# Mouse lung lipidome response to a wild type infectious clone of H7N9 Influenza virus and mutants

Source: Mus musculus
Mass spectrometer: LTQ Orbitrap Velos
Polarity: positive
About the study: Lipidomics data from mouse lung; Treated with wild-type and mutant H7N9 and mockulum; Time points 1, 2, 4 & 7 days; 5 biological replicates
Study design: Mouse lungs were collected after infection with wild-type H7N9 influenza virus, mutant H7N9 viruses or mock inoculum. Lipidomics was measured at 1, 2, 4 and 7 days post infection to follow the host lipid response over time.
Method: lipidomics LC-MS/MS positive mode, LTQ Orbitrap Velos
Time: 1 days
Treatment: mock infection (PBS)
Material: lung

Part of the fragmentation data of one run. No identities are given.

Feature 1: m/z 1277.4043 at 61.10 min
ProductMz:
1260.072,971.945,1205.981,1260.848,1092.348,1217.481,431.256,849.389,886.939,964.908,784.541,970.965,1130.784,1010.859
intensity:
100,38,33,32,28,28,25,25,24,24,24,23,22,22

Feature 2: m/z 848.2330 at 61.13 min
ProductMz:
237.021,371.084,311.068,445.120,355.102,429.083,788.759,707.650,206.981,459.130,789.736,385.073,340.972,533.145
intensity:
100,15,13,13,11,10,10,9,9,7,7,6,5,5

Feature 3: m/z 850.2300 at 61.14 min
ProductMz:
237.079,238.079,239.076,184.073,311.098,223.063
intensity:
100,25,22,9,5,4

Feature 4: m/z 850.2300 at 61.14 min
ProductMz:
237.056,239.035,238.026,709.670,708.667,311.082,371.166,790.726,447.122,355.097,373.179,445.162,207.014,357.071
intensity:
100,33,29,15,12,11,11,11,9,9,9,9,8,8

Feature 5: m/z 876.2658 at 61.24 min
ProductMz:
734.597,735.625,858.632,816.599,815.564,857.680,817.604,183.950,799.034,831.646,818.613,789.513,788.548,546.467
intensity:
100,51,29,25,24,22,19,15,14,12,8,8,6,6

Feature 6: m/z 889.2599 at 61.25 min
ProductMz:
829.637,871.718,830.684,870.816,828.754,843.957,801.671,807.623,804.587,704.634,825.838,703.605,853.797,844.854
intensity:
100,40,37,34,29,25,25,22,21,20,18,12,11,9

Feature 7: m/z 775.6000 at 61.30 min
ProductMz:
184.073,185.077,651.589
intensity:
100,13,5

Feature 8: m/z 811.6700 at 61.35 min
ProductMz:
752.601,751.628,184.058,628.595,793.719,627.618,753.612
intensity:
100,99,78,17,16,15,4

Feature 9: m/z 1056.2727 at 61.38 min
ProductMz:
371.043,354.999,429.128,445.091,341.104,281.071,266.905,1037.867,503.127,324.960,1038.840,774.715,746.570,519.073
intensity:
100,84,62,61,34,34,29,27,17,16,15,13,10,10

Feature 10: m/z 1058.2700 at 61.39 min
ProductMz:
371.193,1040.015,355.118,446.169,356.139,266.957,357.110,445.207,431.157,373.205,341.015,447.213,372.180,429.083
intensity:
100,68,55,49,44,41,38,38,36,36,35,34,31,28

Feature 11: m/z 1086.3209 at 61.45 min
ProductMz:
1038.419,355.047,1052.286,429.107,356.199,430.130,503.194,1037.656,504.222,577.134,372.194,341.003,281.241,371.174
intensity:
100,48,47,37,33,25,25,24,17,11,10,10,9,9

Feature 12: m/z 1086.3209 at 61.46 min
ProductMz:
1037.146,355.056,429.048,503.081,1051.363,281.045,341.003,577.126,445.295,267.020,371.067,1067.965
intensity:
100,51,47,40,35,20,17,13,8,7,6,5

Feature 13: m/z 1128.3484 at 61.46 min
ProductMz:
1069.003,1043.684,820.050,1082.413,824.769,799.478,1035.877,784.758,775.604,498.863,900.539,1010.878,789.138,913.867
intensity:
100,70,60,59,57,57,57,50,48,46,46,44,43,39

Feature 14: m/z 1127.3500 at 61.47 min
ProductMz:
1067.468,1109.273,837.816,516.466,1049.779,1045.433,1022.388,837.120,1099.160,867.686,502.306,1012.578,1028.162,1118.397
intensity:
100,98,75,50,45,45,43,41,40,40,38,37,37,35

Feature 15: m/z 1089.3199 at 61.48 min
ProductMz:
1040.422,1039.794,1054.274,355.072,356.142,430.164,431.106,281.025,504.187,1038.569,357.167,429.063,505.167,503.232
intensity:
100,48,38,36,28,26,18,17,16,14,14,13,12,10

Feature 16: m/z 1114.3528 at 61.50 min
ProductMz:
355.102,429.182,504.187,281.105,1038.363,503.100,430.211,1052.417,356.146,445.261,342.038,371.205,341.113,267.018
intensity:
100,63,45,44,41,41,38,38,34,23,19,19,17,17

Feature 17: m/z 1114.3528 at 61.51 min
ProductMz:
355.055,503.148,429.073,1037.283,281.151,341.070,1051.376,445.138,267.041,371.170,577.229,1036.336,325.036,1096.233
intensity:
100,61,52,35,35,21,20,19,15,14,12,9,7,7

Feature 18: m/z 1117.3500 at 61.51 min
ProductMz:
1040.367,355.005,503.124,356.094,357.083,429.054,431.072,1054.306,505.308,504.195,281.053,282.107,447.051,283.143
intensity:
100,76,65,63,55,51,50,40,39,39,36,26,25,24

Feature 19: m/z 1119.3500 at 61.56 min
ProductMz:
614.785,632.750,1056.370,505.220,358.144,1101.996,264.313,283.067,281.024,432.302,266.911,282.130,956.828,1042.360
intensity:
100,70,65,59,48,40,37,34,30,28,26,26,26,25

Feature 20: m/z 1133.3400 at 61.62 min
ProductMz:
1115.411,1073.760,1075.162,475.461,1087.076,1052.984,772.669,1087.993,1092.070,1116.091,432.521,646.711,1098.275,264.315
intensity:
100,85,72,64,61,61,59,55,52,52,49,44,44,44

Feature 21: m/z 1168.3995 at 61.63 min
ProductMz:
1149.922,1151.141,1108.209,1132.070,1068.780,1027.058,1110.138,1151.917,1105.997,1012.762,1137.827,852.773,647.672,758.341
intensity:
100,84,77,43,42,36,35,29,28,28,27,23,22,21

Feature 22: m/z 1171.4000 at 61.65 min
ProductMz:
1152.987,1154.066,835.818,904.308,1014.294,810.674,845.214,836.828,1111.722,1122.966,1135.161,635.564,1125.747,1056.153
intensity:
100,94,45,39,36,35,35,31,30,29,29,28,27,26

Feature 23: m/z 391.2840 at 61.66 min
ProductMz:
148.942,279.070,113.108,261.040,166.974,373.315
intensity:
100,99,35,27,20,8

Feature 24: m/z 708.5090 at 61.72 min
ProductMz:
551.328,607.390,495.266,184.073,663.452
intensity:
100,67,61,16,14

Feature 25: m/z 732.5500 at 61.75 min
ProductMz:
184.026,591.593,393.388,365.242,394.267,392.305,714.677,676.255,364.217,366.318,715.623
intensity:
100,100,15,12,10,10,9,8,7,6,4

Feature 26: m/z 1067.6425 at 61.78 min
ProductMz:
899.456,955.518,843.393,787.330,1011.580
intensity:
100,95,91,18,16

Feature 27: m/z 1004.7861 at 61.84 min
ProductMz:
924.077,986.959,723.591,944.890,625.605,402.259,960.707,599.527,987.919,941.993,437.388,941.338,969.925,959.210
intensity:
100,84,76,67,66,52,45,39,39,38,37,35,33,32

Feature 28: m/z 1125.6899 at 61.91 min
ProductMz:
1067.741,1107.960,1106.935,1065.937,955.471,1109.080,1064.093,716.690,934.988,869.409,838.740,835.844,1011.363,1068.700
intensity:
100,46,18,14,11,9,9,6,6,6,6,6,6,5

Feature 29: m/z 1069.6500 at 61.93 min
ProductMz:
845.399,844.396,789.336,788.333,901.461,900.457,957.525,732.270,733.274,787.330,843.396
intensity:
100,60,53,43,39,16,16,13,12,9,8

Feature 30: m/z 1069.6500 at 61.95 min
ProductMz:
1013.681,1012.925,957.655,1014.553,956.714
intensity:
100,21,16,5,5

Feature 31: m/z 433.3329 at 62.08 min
ProductMz:
275.064,289.064,141.072,127.105,320.931,322.940,293.168,85.120,307.186,415.376,148.956,99.091,424.920,210.965
intensity:
100,96,58,55,53,42,29,27,27,17,16,15,12,7

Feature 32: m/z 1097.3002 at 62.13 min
ProductMz:
1040.553,1079.962,1079.057,607.645,746.745,1067.939,784.617,608.576,809.650,970.301,520.312,957.666,1062.186,674.705
intensity:
100,41,38,22,20,20,16,15,13,12,11,11,11,11

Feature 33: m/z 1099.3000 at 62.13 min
ProductMz:
1082.208,1089.701,835.857,446.139,430.325,899.779,1042.725,800.526,1066.952,1011.947,324.112,837.831,940.889,841.074
intensity:
100,67,63,48,47,37,32,31,25,22,22,21,19,19

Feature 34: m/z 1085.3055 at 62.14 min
ProductMz:
430.090,1067.044,355.142,356.152,371.179,341.053,445.219,281.043,603.618,429.132,1077.066,267.048,769.712,401.156
intensity:
100,94,85,71,65,59,57,45,43,40,24,23,23,23

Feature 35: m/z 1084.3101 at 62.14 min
ProductMz:
355.119,371.099,341.039,445.050,503.238,1066.948,429.181,1065.978,628.607,281.191,599.643,325.005,1048.692,1023.775
intensity:
100,81,56,55,33,22,22,20,18,17,15,14,13,13

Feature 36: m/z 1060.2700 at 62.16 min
ProductMz:
357.042,371.057,373.176,281.048,372.119,355.059,429.089,445.246,356.064,447.119,431.091,446.184,342.966,282.010
intensity:
100,67,64,61,57,54,51,50,50,48,40,37,36,36

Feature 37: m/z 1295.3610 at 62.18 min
ProductMz:
1261.203,1245.056,505.206,355.053,429.973,757.452,1259.910,813.848,429.186,268.952,503.112,446.276,416.131,549.067
intensity:
100,36,29,18,18,16,16,12,11,10,9,9,8,8

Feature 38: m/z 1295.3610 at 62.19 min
ProductMz:
1259.986,429.113,1022.240,504.234,1244.348,356.127,1260.645,429.998,355.139,760.113,771.141,865.813,503.336,1262.133
intensity:
100,50,22,18,17,16,16,16,15,14,13,11,8,7

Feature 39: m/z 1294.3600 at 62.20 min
ProductMz:
1259.355,355.023,1258.437,503.124,429.102,281.051,519.071,1037.599,1252.172,1243.426,445.134,414.989,947.034,341.098
intensity:
100,23,18,17,16,14,14,10,9,9,8,8,6,6

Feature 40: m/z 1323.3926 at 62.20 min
ProductMz:
1261.379,429.264,357.153,430.181,371.210,355.147,356.198,325.112,1260.165,505.202,503.184,578.267,282.117,327.017
intensity:
100,55,35,34,30,28,23,23,20,20,19,16,15,14

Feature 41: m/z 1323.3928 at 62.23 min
ProductMz:
1260.499,1259.832,429.187,355.272,356.077,445.129,430.158,281.007,341.041,341.916,399.365,503.042,504.066,325.029
intensity:
100,79,72,71,44,38,28,28,27,27,21,19,15,14

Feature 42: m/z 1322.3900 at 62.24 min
ProductMz:
429.177,355.161,1259.434,503.182,341.149,445.216,956.866,519.158,324.947,281.296,266.997,577.259,355.867,371.183
intensity:
100,59,55,37,22,10,10,8,6,6,6,6,5,5

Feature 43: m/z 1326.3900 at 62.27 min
ProductMz:
1263.522,355.081,430.234,356.160,357.239,431.129,429.125,371.059,504.103,432.193,447.226,505.171,446.211,341.109
intensity:
100,67,55,54,51,43,31,28,27,26,25,23,20,19

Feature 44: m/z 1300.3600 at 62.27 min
ProductMz:
1265.312
intensity:
100

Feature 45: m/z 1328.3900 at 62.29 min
ProductMz:
1265.354,430.134,357.093,356.126,1310.443,433.139,355.247,358.195,371.058,787.592,448.096,341.907,415.241,431.049
intensity:
100,50,44,29,24,22,20,20,19,19,19,18,15,14

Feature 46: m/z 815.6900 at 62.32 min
ProductMz:
184.038,797.747,185.001,186.005,796.730
intensity:
100,24,23,8,5

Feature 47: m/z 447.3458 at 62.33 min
ProductMz:
289.100,141.106,307.198,99.102,431.152,148.963
intensity:
100,70,28,14,8,5

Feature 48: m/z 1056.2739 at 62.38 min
ProductMz:
355.071,371.060,445.111,429.086,281.049,341.069,267.019,519.187,503.240,325.012,251.009,593.217,1038.097,297.132
intensity:
100,87,85,56,43,42,38,20,17,12,9,8,7,6

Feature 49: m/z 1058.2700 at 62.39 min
ProductMz:
355.110,371.107,445.177,266.909,373.069,429.072,356.087,446.135,281.061,357.093,341.049,431.059,372.014,447.193
intensity:
100,76,64,60,50,47,44,43,39,38,34,33,30,29

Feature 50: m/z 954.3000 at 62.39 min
ProductMz:
237.079,238.080,239.076,163.060
intensity:
100,21,17,4

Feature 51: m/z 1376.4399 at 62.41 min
ProductMz:
1283.583,828.586,1112.940,653.708,1333.941,1316.072,909.963,760.548,1316.747,1358.176,1122.911,1322.224
intensity:
100,35,27,27,24,18,16,16,15,14,12,6

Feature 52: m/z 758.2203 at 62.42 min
ProductMz:
299.062,184.073,281.051,359.028,149.045,415.037,341.018,221.084,355.070,225.043,239.095,344.976,285.009,429.088
intensity:
100,83,82,75,69,53,50,44,44,31,21,19,17,16

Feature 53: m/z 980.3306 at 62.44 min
ProductMz:
903.284,429.191,962.695,963.379,281.087,961.847,503.208,920.462,936.707,902.407,943.851,733.471,598.535,355.092
intensity:
100,54,49,45,44,39,32,30,24,24,22,21,18,17

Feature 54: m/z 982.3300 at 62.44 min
ProductMz:
836.790,835.790,905.469,965.012,904.826,505.509,964.366,281.047,935.870,922.627,395.681,620.739,867.913,739.823
intensity:
100,90,40,18,16,12,11,9,9,9,8,8,7,7

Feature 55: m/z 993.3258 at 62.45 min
ProductMz:
975.769,493.482,829.698,917.715,974.953,811.651,416.371,671.559,846.732,976.809,933.770,389.214,797.680,916.629
intensity:
100,60,52,52,40,33,24,23,21,21,21,20,19,17

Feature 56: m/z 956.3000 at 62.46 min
ProductMz:
900.457,899.455,844.396,843.393,787.327,824.423,823.422,731.267,788.336,732.270,768.361
intensity:
100,68,66,53,9,8,7,7,5,5,4

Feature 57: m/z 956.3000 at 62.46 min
ProductMz:
900.582,899.648,907.314,906.518,239.062,237.080,901.545
intensity:
100,85,69,9,4,4,4

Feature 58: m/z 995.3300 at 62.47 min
ProductMz:
389.315,936.060,879.786,612.832,678.598,753.096,833.712,884.875,895.950,490.993,977.803,821.598,675.667,837.778
intensity:
100,71,65,62,52,52,42,40,39,36,35,34,33,33

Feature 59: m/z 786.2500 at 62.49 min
ProductMz:
183.965,726.556,644.593,767.778,645.609,727.584,503.169,602.640,601.658,768.787,184.796
intensity:
100,49,24,11,11,10,6,5,5,4,4

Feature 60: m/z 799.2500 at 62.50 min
ProductMz:
184.000,739.621,781.793,657.612,755.554,658.690,740.658,756.549,780.842
intensity:
100,22,20,18,11,10,9,8,6

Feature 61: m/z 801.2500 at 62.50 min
ProductMz:
184.031,659.683,660.720,782.811,757.656,185.044,783.818,741.754,677.656,758.689
intensity:
100,88,47,21,16,13,12,10,7,6

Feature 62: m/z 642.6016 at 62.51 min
ProductMz:
625.648,607.686,624.656,642.611,579.617,341.316,262.289,342.367,623.730,343.420,369.331,313.223,340.394,537.533
intensity:
100,81,71,64,50,30,22,20,19,17,15,14,13,10

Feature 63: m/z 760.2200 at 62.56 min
ProductMz:
149.045,299.061,184.073,281.051,359.028,361.026,301.058,221.084,225.043,417.034,341.018,300.062,283.048,343.016
intensity:
100,87,84,69,51,48,44,42,40,38,36,33,31,30

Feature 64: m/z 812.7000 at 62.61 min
ProductMz:
794.814,627.594,184.017,753.744,632.762,795.735,752.796,650.801,628.484
intensity:
100,64,59,27,9,7,7,4,4

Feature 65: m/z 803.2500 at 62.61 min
ProductMz:
184.012,759.629,760.598,661.721,784.748,679.767,785.798,744.715,662.642,743.667,678.737
intensity:
100,68,25,17,14,13,9,8,7,7,4

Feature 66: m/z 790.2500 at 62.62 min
ProductMz:
184.067,185.069,771.798,605.621,186.014
intensity:
100,22,13,8,7

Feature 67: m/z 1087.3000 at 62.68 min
ProductMz:
1068.978,356.078,1027.019,355.046,1069.879,629.692,357.202,765.302,371.111,859.639,830.640,446.189,893.864,1024.054
intensity:
100,59,51,51,38,32,31,29,27,27,26,25,25,25

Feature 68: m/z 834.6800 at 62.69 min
ProductMz:
776.690,775.681,774.662,652.689,446.333,649.626
intensity:
100,12,11,6,5,5

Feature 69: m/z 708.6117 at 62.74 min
ProductMz:
551.327,607.389,495.265,663.453,184.074,409.326,603.526,408.314,410.335,264.264,589.210,449.228,158.070,106.853
intensity:
100,74,64,19,16,9,7,7,6,5,4,4,4,4

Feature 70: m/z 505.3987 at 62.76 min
ProductMz:
487.450,283.018,460.298,281.005,417.079,282.009,445.429,447.356,459.513,488.306,442.257,221.052,343.101,469.337
intensity:
100,54,44,39,28,22,18,16,15,14,12,11,8,7

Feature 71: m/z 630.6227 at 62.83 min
ProductMz:
264.269,282.280,265.272,252.269
intensity:
100,26,16,15

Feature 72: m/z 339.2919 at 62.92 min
ProductMz:
321.272,265.278,247.284,322.367,303.318,109.109,279.262,135.136,283.314,149.081,123.160,293.271,177.184,297.131
intensity:
100,53,33,24,15,12,11,11,10,10,10,9,8,8

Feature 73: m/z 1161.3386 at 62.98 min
ProductMz:
1113.337,1127.417,429.053,355.117,431.079,430.094,1112.283,356.085,281.011,357.135,505.175,341.034,503.185,1097.164
intensity:
100,49,42,38,27,26,24,18,13,12,11,11,10,10

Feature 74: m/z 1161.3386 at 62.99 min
ProductMz:
1112.188,429.099,355.121,1126.479,430.172,503.185,356.159,281.105,1125.839,504.161,341.042,371.151,342.129,578.319
intensity:
100,50,39,30,20,20,15,13,10,8,8,7,6,6

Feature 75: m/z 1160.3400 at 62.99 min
ProductMz:
1111.193,429.049,355.038,1125.266,503.123,341.031,280.994,445.102,371.034,1110.017,1095.242,577.192,266.938,325.016
intensity:
100,64,41,40,25,16,13,8,7,6,5,5,5,5

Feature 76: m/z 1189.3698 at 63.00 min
ProductMz:
429.114,355.001,1113.424,430.094,431.049,356.030,357.035,1112.788,1127.382,281.037,341.015,503.231,505.193,343.051
intensity:
100,96,71,50,48,47,35,34,32,31,28,27,20,20

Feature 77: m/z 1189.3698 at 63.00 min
ProductMz:
355.138,429.161,430.121,1112.421,1126.366,341.105,503.162,356.179,281.148,504.221,1111.432,342.094,371.161,282.069
intensity:
100,99,87,76,54,46,41,39,30,28,24,18,18,17

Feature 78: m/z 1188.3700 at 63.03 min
ProductMz:
355.153,429.126,1111.341,503.084,341.060,281.002,1125.340,445.223,371.136,325.012,577.133,266.989,430.022,651.308
intensity:
100,90,53,46,30,27,27,24,24,11,8,6,6,5

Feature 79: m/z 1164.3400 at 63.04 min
ProductMz:
1115.369,1129.419,431.207,355.068,357.147,430.103,1114.462,356.153,429.241,432.158,1098.856,358.102,505.152,507.169
intensity:
100,33,28,27,23,21,19,17,16,13,9,8,8,7

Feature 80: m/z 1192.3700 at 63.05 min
ProductMz:
431.147,1115.221,1129.273,357.098,429.210,356.111,430.076,503.227,355.084,432.062,341.010,343.179,433.035,326.967
intensity:
100,98,70,62,60,56,52,43,34,25,22,21,21,20

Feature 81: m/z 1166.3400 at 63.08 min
ProductMz:
528.087,789.304,97.976,255.255,142.932,777.467,1025.857,138.088,438.322,556.758,214.823,292.960
intensity:
100,91,85,84,84,78,76,75,75,73,72,70

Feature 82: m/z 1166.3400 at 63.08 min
ProductMz:
1166.351,1117.435,1116.806,1131.437,433.216,355.099,356.126,431.125,1130.682,357.050,430.202,432.096,343.118,1101.343
intensity:
100,7,5,4,2,1,1,1,1,1,1,1,1,1

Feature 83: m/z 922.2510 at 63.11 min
ProductMz:
236.994,311.018,371.039,429.048,445.066,355.034,607.169,341.013,206.970,459.178,385.065,503.123,519.224,267.010
intensity:
100,17,14,11,9,8,7,7,6,6,5,5,5,4

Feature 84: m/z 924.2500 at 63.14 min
ProductMz:
236.982,238.018,239.012,311.030,371.086,355.067,207.042,906.885,460.211,343.007,385.045,313.059,447.137,281.088
intensity:
100,38,24,19,13,12,11,11,9,9,8,7,7,6

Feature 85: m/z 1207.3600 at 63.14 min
ProductMz:
905.297,1189.829,1051.780,923.415,1024.535,836.751,1159.206,645.693,1147.247,615.355,478.395,1037.747,725.349,847.463
intensity:
100,91,39,38,32,29,28,27,26,26,25,23,23,22

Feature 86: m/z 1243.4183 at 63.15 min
ProductMz:
905.832,1210.252,959.659,875.478,1142.262,977.994,1185.894,787.690,910.891,1201.241,935.764,694.546,1072.427,960.626
intensity:
100,86,77,74,71,71,68,68,57,56,50,48,44,43

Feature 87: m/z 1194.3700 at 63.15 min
ProductMz:
431.108,1117.337,355.114,1131.422,432.089,504.227,505.191,356.042,357.051,506.143,1079.920,1115.182,430.155,281.108
intensity:
100,86,69,63,48,47,46,45,43,38,37,34,33,33

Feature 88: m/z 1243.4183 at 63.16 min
ProductMz:
1183.658,667.562,744.842,1054.830,633.334,1225.277,1033.807,963.121,1012.068,837.028,928.116,1208.080,875.794,956.111
intensity:
100,77,77,71,69,68,57,56,56,47,47,47,45,44

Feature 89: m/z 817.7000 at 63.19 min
ProductMz:
184.035,185.001,799.767,817.710,185.979,798.729
intensity:
100,22,16,10,9,9

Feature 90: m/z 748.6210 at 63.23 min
ProductMz:
184.019,364.211,607.585,385.192,730.511,748.610,703.688
intensity:
100,23,13,9,7,6,5

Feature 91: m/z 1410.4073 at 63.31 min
ProductMz:
1392.170,831.831,1126.669,1322.265,1252.056,1163.894,1254.362,1070.455
intensity:
100,79,65,50,46,37,25,22
